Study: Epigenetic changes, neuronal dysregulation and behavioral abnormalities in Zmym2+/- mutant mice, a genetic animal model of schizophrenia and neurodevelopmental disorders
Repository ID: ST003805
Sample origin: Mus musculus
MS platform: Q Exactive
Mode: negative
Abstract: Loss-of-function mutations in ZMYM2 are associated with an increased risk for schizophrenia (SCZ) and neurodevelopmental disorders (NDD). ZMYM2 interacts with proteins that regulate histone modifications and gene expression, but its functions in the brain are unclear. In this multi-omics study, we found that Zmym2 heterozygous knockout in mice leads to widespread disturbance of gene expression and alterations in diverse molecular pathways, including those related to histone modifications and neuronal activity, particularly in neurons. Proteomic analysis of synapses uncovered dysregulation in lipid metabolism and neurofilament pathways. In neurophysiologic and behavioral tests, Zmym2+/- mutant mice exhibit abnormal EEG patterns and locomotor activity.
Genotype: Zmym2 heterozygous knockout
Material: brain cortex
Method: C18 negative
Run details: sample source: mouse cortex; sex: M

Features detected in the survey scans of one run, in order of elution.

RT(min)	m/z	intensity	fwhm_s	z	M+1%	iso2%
2.52	140.986	7.9e5	20	-	-	-
2.52	122.976	6.9e5	4	-	-	-
2.52	146.962	3.6e5	2	-	-	-
2.54	98.956	8.5e5	5	-	-	-
2.55	88.988	9.4e5	1	-	-	-
2.57	87.925	5.8e5	24	-	-	-
2.57	88.988	1.0e6	3	-	-	-
2.59	103.920	6.5e5	8	-	-	-
2.59	98.956	8.9e5	3	-	-	-
2.61	146.962	3.9e5	5	-	-	-
2.62	112.986	1.1e6	27	-	-	-
2.62	87.925	6.3e5	5	-	-	-
2.62	78.959	5.3e5	7	-	-	-
2.63	146.962	3.7e5	2	-	-	-
2.67	103.920	5.4e5	2	-	-	-
2.69	98.956	8.2e5	4	-	-	-
2.75	103.920	6.3e5	4	-	-	-
2.75	174.956	1.9e6	128	-	-	-
2.75	88.988	1.0e6	24	-	-	-
2.75	98.956	9.1e5	16	-	-	-
2.75	122.976	6.9e5	14	-	-	-
2.75	78.959	5.0e5	5	-	-	-
2.75	146.962	3.6e5	8	-	-	-
2.78	103.920	6.2e5	4	-	-	-
2.79	140.986	7.4e5	13	-	-	-
2.79	146.962	3.6e5	3	-	-	-
2.85	78.959	4.7e5	4	-	-	-
2.88	146.962	3.4e5	5	-	-	-
2.90	146.962	3.2e5	2	-	-	-
2.92	112.986	1.0e6	14	-	-	-
2.92	140.986	7.1e5	8	1	3	-
2.92	103.920	6.0e5	1	-	-	-
2.92	129.976	4.5e5	94	-	-	-
2.93	122.976	6.6e5	8	-	-	-
2.95	103.920	5.6e5	2	-	-	-
2.95	78.959	4.4e5	5	-	-	-
2.95	122.976	6.6e5	4	-	-	-
2.95	146.962	3.6e5	4	-	-	-
2.96	87.925	5.9e5	20	-	-	-
2.97	98.956	8.3e5	1	-	-	-
3.00	98.956	8.4e5	2	-	-	-
3.02	87.925	5.5e5	2	-	-	-
3.03	98.956	9.1e5	2	-	-	-
3.03	122.976	6.4e5	3	-	-	-
3.03	103.920	6.2e5	4	-	-	-
3.04	140.986	6.8e5	1	-	-	-
3.05	146.962	3.3e5	3	-	-	-
3.09	140.986	7.1e5	6	-	-	-
3.09	112.986	9.7e5	12	1	3	-
3.09	98.956	9.1e5	4	-	-	-
3.09	122.976	6.7e5	4	-	-	-
3.11	87.925	6.0e5	16	-	-	-
3.13	103.920	5.9e5	1	-	-	-
3.13	146.962	3.4e5	2	-	-	-
3.15	140.986	6.9e5	2	-	-	-
3.19	78.959	4.3e5	9	-	-	-
3.19	98.956	8.6e5	2	-	-	-
3.20	146.962	3.9e5	2	-	-	-
3.22	122.976	6.7e5	5	-	-	-
3.23	140.986	7.1e5	4	-	-	-
3.23	146.962	3.6e5	3	-	-	-
3.27	103.920	6.5e5	8	-	-	-
3.27	122.976	6.4e5	1	-	-	-
3.29	103.920	5.9e5	1	-	-	-
3.30	146.962	4.2e5	3	-	-	-
3.33	140.986	7.0e5	7	-	-	-
3.34	87.925	5.9e5	3	-	-	-
3.34	146.962	4.2e5	3	-	-	-
3.35	112.986	1.1e6	29	-	-	-
3.35	88.988	1.0e6	25	-	-	-
3.35	98.956	9.2e5	4	-	-	-
3.35	122.976	6.5e5	7	-	-	-
3.35	103.920	6.1e5	3	-	-	-
3.35	78.959	3.8e5	23	-	-	-
3.37	87.925	5.5e5	2	-	-	-
3.37	103.920	5.4e5	1	-	-	-
3.37	146.962	3.4e5	2	-	-	-
3.38	103.920	5.9e5	1	-	-	-
3.39	98.956	7.9e5	2	-	-	-
3.42	122.976	6.1e5	3	-	-	-
3.43	87.925	6.1e5	8	-	-	-
3.43	146.962	3.9e5	4	-	-	-
3.44	98.956	9.1e5	3	-	-	-
3.44	103.920	6.4e5	3	-	-	-
3.46	88.988	9.7e5	2	-	-	-
3.46	122.976	6.9e5	4	-	-	-
3.46	103.920	6.2e5	1	-	-	-
3.47	98.956	8.8e5	4	-	-	-
3.50	122.976	6.3e5	2	-	-	-
3.50	103.920	5.6e5	3	-	-	-
3.53	87.925	6.1e5	2	-	-	-
3.53	103.920	5.9e5	3	-	-	-
3.53	146.962	3.8e5	3	-	-	-
3.55	98.956	8.6e5	3	-	-	-
3.56	117.019	3.3e5	12	-	-	-
3.56	146.962	3.2e5	1	-	-	-
3.59	98.956	8.6e5	3	-	-	-
3.59	103.920	5.7e5	2	-	-	-
3.59	146.962	3.7e5	6	-	-	-
3.60	122.976	7.0e5	5	-	-	-
3.61	103.920	5.9e5	2	-	-	-
3.64	98.956	8.7e5	5	-	-	-
3.64	122.976	6.3e5	4	-	-	-
3.64	103.920	6.1e5	2	-	-	-
3.67	117.019	3.1e5	3	-	-	-
3.68	146.962	3.5e5	2	-	-	-
3.71	98.956	8.5e5	2	-	-	-
3.71	146.962	3.7e5	7	-	-	-
3.76	112.985	1.1e6	2	-	-	-
3.76	87.925	6.8e5	36	-	-	-
3.78	122.976	6.5e5	2	-	-	-
3.81	112.986	1.1e6	3	1	2	-
3.84	224.971	9.1e5	489	-	-	-
3.84	140.986	7.7e5	18	-	-	-
3.84	122.976	6.9e5	3	-	-	-
3.84	208.936	5.2e5	237	-	-	-
3.84	180.912	5.0e5	329	-	-	-
3.84	138.970	3.9e5	30	-	-	-
3.84	146.962	3.9e5	2	-	-	-
3.84	117.019	3.5e5	11	-	-	-
3.84	118.942	3.3e5	182	-	-	-
3.84	98.956	9.1e5	9	-	-	-
3.84	103.920	6.4e5	13	-	-	-
3.84	186.929	3.0e5	461	-	-	-
3.87	78.959	3.6e5	23	-	-	-
3.88	98.956	8.7e5	2	-	-	-
3.88	146.962	3.5e5	2	-	-	-
3.90	146.962	3.5e5	1	-	-	-
3.94	103.920	5.4e5	1	-	-	-
3.96	112.986	1.0e6	6	-	-	-
3.96	103.920	5.8e5	3	-	-	-
3.97	98.956	9.0e5	8	-	-	-
3.97	122.976	6.6e5	5	-	-	-
3.97	146.962	3.7e5	3	-	-	-
3.99	146.962	3.4e5	4	-	-	-
4.05	140.986	7.6e5	19	-	-	-
4.05	138.970	3.7e5	22	-	-	-
4.05	98.956	9.5e5	3	-	-	-
4.05	122.976	7.1e5	3	-	-	-
4.05	103.920	6.5e5	8	-	-	-
4.05	181.937	3.4e5	186	-	-	-
4.07	122.976	6.4e5	2	-	-	-
4.08	112.986	9.4e5	3	-	-	-
4.10	122.976	6.3e5	2	-	-	-
4.14	98.956	8.7e5	1	-	-	-
4.15	146.962	3.7e5	4	-	-	-
4.19	112.986	1.1e6	6	1	2	-
4.19	88.988	1.1e6	13	-	-	-
4.19	98.956	9.4e5	4	-	-	-
4.19	122.976	7.1e5	4	-	-	-
4.19	103.920	6.2e5	5	-	-	-
4.19	146.962	3.8e5	2	-	-	-
4.19	216.909	3.0e5	174	-	-	-
4.23	122.976	6.8e5	6	-	-	-
4.23	103.920	6.0e5	2	-	-	-
4.23	87.925	5.9e5	14	-	-	-
4.23	138.970	3.7e5	3	-	-	-
4.23	146.962	3.6e5	3	-	-	-
4.23	164.947	3.5e5	428	-	-	-
4.29	112.986	9.5e5	2	-	-	-
4.29	98.956	9.1e5	13	-	-	-
4.29	103.920	5.8e5	6	-	-	-
4.29	146.962	3.6e5	2	-	-	-
4.29	78.959	3.4e5	211	-	-	-
4.32	122.976	6.5e5	2	-	-	-
4.32	138.970	3.6e5	6	-	-	-
4.32	146.962	3.6e5	3	-	-	-
4.36	112.986	9.8e5	4	-	-	-
4.40	112.986	9.6e5	1	-	-	-
4.41	146.962	3.9e5	3	-	-	-
4.43	112.986	9.8e5	3	-	-	-
4.47	122.976	6.7e5	3	-	-	-
4.47	103.920	5.9e5	21	-	-	-
4.48	112.986	1.1e6	2	1	2	-
4.48	140.986	7.8e5	54	-	-	-
4.48	138.970	3.8e5	20	-	-	-
4.49	146.962	3.8e5	4	-	-	-
4.49	112.986	1.1e6	2	-	-	-
4.50	146.962	4.3e5	4	-	-	-
4.52	87.925	5.9e5	9	-	-	-
4.53	112.986	9.4e5	2	-	-	-
4.57	98.956	8.7e5	3	-	-	-
4.57	122.976	7.0e5	4	-	-	-
4.61	146.962	4.1e5	4	-	-	-
4.62	112.986	9.7e5	1	-	-	-
4.62	98.956	8.1e5	3	-	-	-
4.65	146.962	3.3e5	2	-	-	-
4.68	112.986	1.1e6	9	-	-	-
4.68	98.956	8.4e5	6	-	-	-
4.68	122.976	7.6e5	5	-	-	-
4.68	87.925	6.2e5	21	-	-	-
4.68	146.962	3.6e5	2	-	-	-
4.72	122.976	7.1e5	5	-	-	-
4.72	103.920	5.5e5	5	-	-	-
4.72	146.962	4.1e5	6	-	-	-
4.77	98.956	8.1e5	6	-	-	-
4.77	187.097	4.2e5	5	1	8	-
4.81	103.920	5.4e5	2	-	-	-
4.81	146.962	3.6e5	2	-	-	-
4.83	103.920	5.7e5	1	-	-	-
4.85	122.976	7.4e5	4	-	-	-
4.86	188.986	6.7e5	563	-	-	-
4.86	103.920	5.9e5	4	-	-	-
4.86	129.976	5.0e5	105	-	-	-
4.86	146.962	4.0e5	3	-	-	-
4.90	174.956	2.0e6	146	-	-	-
4.90	146.962	3.8e5	7	-	-	-
4.90	112.986	1.1e6	8	-	-	-
4.90	122.976	7.6e5	3	-	-	-
4.90	98.956	8.2e5	5	-	-	-
4.93	122.976	7.4e5	2	-	-	-
4.96	122.976	7.3e5	2	-	-	-
4.98	103.920	4.9e5	2	-	-	-
5.04	88.988	9.6e5	23	-	-	-
5.04	87.925	6.0e5	14	-	-	-
5.04	103.920	5.1e5	1	-	-	-
5.04	112.986	1.1e6	3	-	-	-
5.07	140.986	7.7e5	11	-	-	-
5.07	122.976	7.5e5	2	1	3	-
5.07	103.920	5.7e5	2	-	-	-
5.09	122.976	7.1e5	1	-	-	-
5.09	146.962	3.9e5	2	-	-	-
5.11	98.956	7.4e5	2	-	-	-
5.11	112.986	1.0e6	3	-	-	-
5.11	122.976	7.4e5	1	-	-	-
5.11	103.920	5.1e5	4	-	-	-
5.13	98.956	7.6e5	4	-	-	-
5.15	122.976	7.3e5	2	-	-	-
5.16	112.986	1.0e6	3	-	-	-
5.17	122.976	7.8e5	2	-	-	-
5.17	103.920	5.1e5	3	-	-	-
5.19	87.925	5.6e5	4	-	-	-
5.24	112.986	1.1e6	8	-	-	-
5.24	98.956	7.9e5	2	-	-	-
5.24	122.976	7.8e5	5	-	-	-
5.24	87.925	6.1e5	18	-	-	-
5.24	103.920	5.7e5	7	-	-	-
5.24	138.970	4.1e5	32	-	-	-
5.24	146.962	3.6e5	4	-	-	-
5.28	146.962	3.5e5	3	-	-	-
5.28	98.956	7.6e5	5	-	-	-
5.29	122.976	7.8e5	2	-	-	-
5.33	122.976	7.4e5	2	-	-	-
5.34	103.920	4.7e5	3	-	-	-
5.36	122.976	7.7e5	4	-	-	-
5.36	98.956	7.2e5	1	-	-	-
5.38	146.962	3.7e5	7	-	-	-
5.38	103.920	5.4e5	2	-	-	-
5.38	112.986	1.2e6	11	1	2	-
5.38	98.956	7.5e5	2	-	-	-
5.42	163.986	4.3e5	363	-	-	-
5.45	122.976	8.2e5	1	1	3	-
5.45	103.920	5.1e5	5	-	-	-
5.45	146.962	3.8e5	2	-	-	-
5.47	98.956	8.2e5	6	-	-	-
5.47	103.920	5.4e5	2	-	-	-
5.50	146.962	3.4e5	1	-	-	-
5.53	88.988	8.8e5	16	-	-	-
5.53	112.986	1.1e6	4	-	-	-
5.53	122.976	8.6e5	5	1	3	-
5.53	98.956	8.4e5	4	-	-	-
5.53	140.986	7.4e5	23	-	-	-
5.53	103.920	5.1e5	3	-	-	-
5.53	146.962	3.3e5	2	-	-	-
5.57	112.986	1.0e6	3	-	-	-
5.57	98.956	7.5e5	2	-	-	-
5.58	122.976	7.9e5	3	-	-	-
5.58	146.962	3.5e5	4	-	-	-
5.61	112.986	1.1e6	4	-	-	-
5.61	122.976	8.1e5	1	-	-	-
5.61	152.986	4.4e5	485	-	-	-
5.61	103.920	5.4e5	4	-	-	-
5.61	146.962	3.9e5	2	-	-	-
5.62	122.976	8.4e5	1	-	-	-
5.66	112.986	1.1e6	5	-	-	-
5.66	88.988	9.1e5	1	-	-	-
5.66	122.976	8.9e5	5	-	-	-
5.68	98.956	7.4e5	1	-	-	-
5.68	103.920	5.6e5	7	-	-	-
5.68	146.962	3.8e5	3	-	-	-
5.71	98.956	7.3e5	2	-	-	-
5.71	89.024	1.4e6	62	-	-	-
5.77	122.976	8.9e5	8	-	-	-
5.77	146.962	3.7e5	5	-	-	-
5.77	134.895	3.1e5	65	-	-	-
5.79	150.970	3.2e5	305	-	-	-
5.79	112.986	1.2e6	7	-	-	-
5.79	98.956	7.4e5	4	-	-	-
5.79	109.004	6.0e5	6	-	-	-
5.79	236.971	3.8e5	509	-	-	-
5.80	140.986	7.5e5	14	-	-	-
5.81	98.956	7.9e5	10	-	-	-
5.81	103.920	5.4e5	10	-	-	-
5.85	88.988	8.5e5	43	-	-	-
5.88	109.004	5.7e5	2	-	-	-
5.89	122.976	9.0e5	2	-	-	-
5.91	103.920	4.8e5	2	-	-	-
5.91	112.986	1.1e6	5	-	-	-
5.93	146.962	3.6e5	7	-	-	-
5.95	122.976	8.6e5	3	1	3	-
5.96	109.004	5.4e5	1	-	-	-
5.97	117.019	4.1e5	138	-	-	-
5.98	146.962	3.5e5	4	-	-	-
5.98	103.920	5.1e5	9	-	-	-
6.00	122.976	8.7e5	3	-	-	-
6.01	112.986	1.1e6	2	-	-	-
6.01	98.956	7.7e5	12	-	-	-
6.01	87.925	6.2e5	36	-	-	-
6.02	249.022	3.6e5	55	1	15	-
6.04	287.044	1.2e6	7	-	-	-
6.06	333.049	3.1e5	7	-	-	-
6.07	122.976	8.0e5	2	-	-	-
6.09	138.970	4.0e5	15	-	-	-
6.10	146.962	3.5e5	3	-	-	-
6.10	122.976	8.6e5	2	-	-	-
6.11	109.004	6.4e5	1	-	-	-
6.12	112.986	1.2e6	6	-	-	-
6.14	103.920	5.2e5	14	-	-	-
6.14	146.962	3.6e5	1	-	-	-
6.14	117.929	5.1e5	158	-	-	-
6.15	196.976	2.9e6	642	-	-	-
6.15	122.976	9.3e5	3	-	-	-
6.15	140.986	7.6e5	26	-	-	-
6.15	109.004	7.6e5	2	-	-	-
6.15	87.925	6.2e5	13	-	-	-
6.15	134.894	3.0e5	38	-	-	-
6.17	98.956	7.3e5	1	-	-	-
6.18	122.976	8.8e5	5	-	-	-
6.18	109.004	6.1e5	1	-	-	-
6.21	98.956	7.2e5	3	-	-	-
6.21	109.004	6.2e5	1	-	-	-
6.22	201.113	3.4e5	3	1	10	-
6.24	191.946	7.8e5	526	-	-	-
6.24	98.956	7.6e5	3	-	-	-
6.24	109.004	7.6e5	3	-	-	-
6.29	117.929	5.2e5	5	-	-	-
6.33	98.956	6.9e5	2	-	-	-
6.34	112.986	1.1e6	6	-	-	-
6.34	146.962	3.9e5	5	-	-	-
6.35	117.929	5.0e5	1	-	-	-
6.37	98.956	7.3e5	3	-	-	-
6.38	146.962	3.3e5	2	-	-	-
6.43	112.986	1.2e6	11	-	-	-
6.43	122.976	9.7e5	3	-	-	-
6.43	109.004	8.5e5	2	-	-	-
6.43	87.925	5.7e5	25	-	-	-
6.43	138.970	3.9e5	33	-	-	-
6.43	146.962	3.7e5	5	-	-	-
6.43	129.976	5.3e5	125	-	-	-
6.43	103.920	4.7e5	11	-	-	-
6.47	122.976	9.4e5	2	-	-	-
6.47	109.004	7.7e5	3	-	-	-
6.47	88.988	7.3e5	3	-	-	-
6.47	98.956	7.0e5	4	-	-	-
6.47	117.929	5.6e5	17	-	-	-
6.47	117.019	4.1e5	17	-	-	-
6.49	122.976	8.8e5	1	-	-	-
6.50	146.962	3.2e5	2	-	-	-
6.51	140.986	6.5e5	1	-	-	-
6.54	109.004	8.2e5	6	-	-	-
6.54	88.988	7.3e5	2	-	-	-
6.54	98.956	7.1e5	2	-	-	-
6.56	122.976	9.8e5	6	-	-	-
6.60	98.956	6.7e5	3	-	-	-
6.60	146.962	3.5e5	7	-	-	-
6.64	122.976	8.7e5	3	1	2	-
6.64	98.956	7.1e5	2	-	-	-
6.64	103.920	4.4e5	5	-	-	-
6.64	88.988	7.3e5	6	-	-	-
6.66	122.976	9.1e5	2	-	-	-
6.66	98.956	6.7e5	1	-	-	-
6.68	98.956	6.3e5	1	-	-	-
6.69	112.986	1.1e6	4	-	-	-
6.69	122.976	9.0e5	2	-	-	-
6.69	140.986	7.0e5	5	-	-	-
6.69	88.988	7.4e5	7	-	-	-
6.69	103.920	4.4e5	3	-	-	-
6.72	89.024	1.4e6	23	-	-	-
6.72	98.956	7.3e5	2	-	-	-
6.73	109.004	7.8e5	1	-	-	-
6.74	122.976	9.4e5	2	-	-	-
6.74	146.962	3.8e5	2	-	-	-
6.75	112.986	1.1e6	1	1	3	-
6.75	109.004	9.1e5	4	-	-	-
6.75	87.925	5.5e5	2	-	-	-
6.75	138.970	3.9e5	7	-	-	-
6.75	98.956	6.8e5	3	-	-	-
6.76	103.920	4.2e5	2	-	-	-
6.76	146.962	3.4e5	2	-	-	-
6.78	140.986	6.7e5	6	-	-	-
6.78	87.925	6.3e5	4	-	-	-
6.79	103.920	4.5e5	7	-	-	-
6.79	122.976	9.1e5	2	-	-	-
6.88	109.004	1.0e6	1	-	-	-
6.88	122.976	9.4e5	6	-	-	-
6.88	98.956	7.3e5	3	-	-	-
6.88	87.925	5.7e5	7	-	-	-
6.90	112.986	1.2e6	9	-	-	-
6.90	255.072	5.9e5	7	-	-	-
6.93	88.988	7.3e5	5	-	-	-
